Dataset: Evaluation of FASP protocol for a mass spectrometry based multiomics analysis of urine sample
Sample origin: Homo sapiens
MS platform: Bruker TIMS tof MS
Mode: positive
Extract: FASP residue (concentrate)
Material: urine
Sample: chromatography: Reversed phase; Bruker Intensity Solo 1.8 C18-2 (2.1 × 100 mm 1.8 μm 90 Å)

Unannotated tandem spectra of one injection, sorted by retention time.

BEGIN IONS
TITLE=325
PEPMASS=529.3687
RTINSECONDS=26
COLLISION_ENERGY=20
110.163 28
171.017 28
354.831 28
397.816 100
END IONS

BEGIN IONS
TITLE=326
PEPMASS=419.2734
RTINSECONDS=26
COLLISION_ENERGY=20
57.069 46
107.121 9
134.136 9
280.866 9
354.411 18
367.193 9
419.275 100
END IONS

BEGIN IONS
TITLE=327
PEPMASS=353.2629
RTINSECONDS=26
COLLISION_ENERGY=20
60.509 17
130.739 17
204.661 17
222.927 17
227.131 100
END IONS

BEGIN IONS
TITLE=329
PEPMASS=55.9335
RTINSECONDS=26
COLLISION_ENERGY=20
55.935 100
END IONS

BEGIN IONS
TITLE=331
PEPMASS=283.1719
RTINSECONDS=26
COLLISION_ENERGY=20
43.054 100
43.072 58
51.673 12
55.055 59
57.069 57
67.054 73
89.061 66
123.464 12
167.879 12
197.025 39
238.216 12
END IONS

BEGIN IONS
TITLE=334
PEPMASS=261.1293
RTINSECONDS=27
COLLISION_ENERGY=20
46.970 21
69.965 21
122.113 21
127.865 21
135.964 100
251.179 21
END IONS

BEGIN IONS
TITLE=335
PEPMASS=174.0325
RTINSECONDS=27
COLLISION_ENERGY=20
147.713 100
154.576 100
END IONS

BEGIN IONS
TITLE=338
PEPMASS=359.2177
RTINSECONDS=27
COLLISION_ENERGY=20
57.072 100
163.927 21
175.035 69
177.035 81
271.026 21
310.046 29
351.817 21
END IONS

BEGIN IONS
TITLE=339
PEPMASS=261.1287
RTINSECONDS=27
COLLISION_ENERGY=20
44.929 17
55.057 100
55.935 78
99.920 17
132.007 50
146.180 17
246.027 17
END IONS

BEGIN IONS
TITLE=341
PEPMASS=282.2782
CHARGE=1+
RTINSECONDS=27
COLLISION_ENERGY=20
41.052 77
45.035 49
56.963 66
59.050 73
67.054 56
133.086 100
143.088 39
163.148 40
198.223 44
269.847 11
END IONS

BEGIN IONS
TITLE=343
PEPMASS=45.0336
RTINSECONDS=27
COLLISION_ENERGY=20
41.840 100
END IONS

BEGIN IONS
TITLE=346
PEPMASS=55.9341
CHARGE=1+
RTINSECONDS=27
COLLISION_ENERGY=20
55.934 100
END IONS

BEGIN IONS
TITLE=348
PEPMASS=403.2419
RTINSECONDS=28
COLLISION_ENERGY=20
285.348 15
289.885 61
308.875 15
318.868 46
335.369 100
360.989 76
367.799 75
376.403 15
403.244 95
END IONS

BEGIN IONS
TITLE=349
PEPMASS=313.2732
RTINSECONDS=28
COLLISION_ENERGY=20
179.881 24
223.227 24
285.279 59
296.018 100
300.045 24
304.894 24
END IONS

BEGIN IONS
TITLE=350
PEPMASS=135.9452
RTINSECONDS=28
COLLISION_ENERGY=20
70.039 100
93.652 100
123.171 100
END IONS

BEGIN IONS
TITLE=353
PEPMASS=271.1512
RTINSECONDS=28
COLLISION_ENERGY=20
41.039 96
131.928 60
132.904 70
155.085 100
198.929 68
END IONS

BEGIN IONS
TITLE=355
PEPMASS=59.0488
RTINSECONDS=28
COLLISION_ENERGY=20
55.877 100
END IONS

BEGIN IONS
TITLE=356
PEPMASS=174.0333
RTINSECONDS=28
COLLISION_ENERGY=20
48.927 100
76.160 100
100.751 100
122.238 100
154.651 100
END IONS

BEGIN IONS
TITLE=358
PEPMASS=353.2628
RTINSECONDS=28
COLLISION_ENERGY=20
71.086 59
85.101 100
246.760 14
341.052 14
341.848 14
END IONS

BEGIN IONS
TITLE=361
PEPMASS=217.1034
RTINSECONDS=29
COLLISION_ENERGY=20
54.946 66
55.935 22
55.945 56
56.943 100
57.935 64
70.955 60
72.968 12
102.000 12
114.982 48
148.954 12
176.984 42
186.961 12
212.043 12
END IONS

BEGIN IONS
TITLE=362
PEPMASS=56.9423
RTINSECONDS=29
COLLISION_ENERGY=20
40.943 100
END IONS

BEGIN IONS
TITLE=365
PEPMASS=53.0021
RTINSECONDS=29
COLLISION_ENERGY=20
47.660 19
53.002 100
END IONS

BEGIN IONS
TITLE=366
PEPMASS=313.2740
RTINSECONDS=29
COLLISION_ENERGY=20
73.028 100
142.880 16
276.904 77
END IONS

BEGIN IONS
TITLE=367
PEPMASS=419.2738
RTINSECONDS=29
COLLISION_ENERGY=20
158.832 31
213.878 31
297.917 100
361.801 86
378.905 31
419.273 97
END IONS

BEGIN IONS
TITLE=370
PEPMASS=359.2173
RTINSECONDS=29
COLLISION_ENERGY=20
49.317 20
112.084 20
165.234 20
201.556 20
225.464 20
229.403 100
230.194 20
243.585 22
END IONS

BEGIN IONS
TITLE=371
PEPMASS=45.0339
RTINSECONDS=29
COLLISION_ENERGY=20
44.979 100
END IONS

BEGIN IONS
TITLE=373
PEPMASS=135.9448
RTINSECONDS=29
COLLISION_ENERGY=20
55.936 100
59.532 17
72.952 17
80.889 17
95.326 17
END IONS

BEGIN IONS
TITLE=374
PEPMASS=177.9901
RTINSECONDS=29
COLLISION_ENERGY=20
62.213 100
143.087 100
148.798 100
END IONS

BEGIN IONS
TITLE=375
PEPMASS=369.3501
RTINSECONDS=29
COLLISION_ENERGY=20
41.037 43
45.033 100
204.077 11
227.122 33
END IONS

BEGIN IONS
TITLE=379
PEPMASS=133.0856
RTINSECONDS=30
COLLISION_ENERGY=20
69.530 100
116.683 100
END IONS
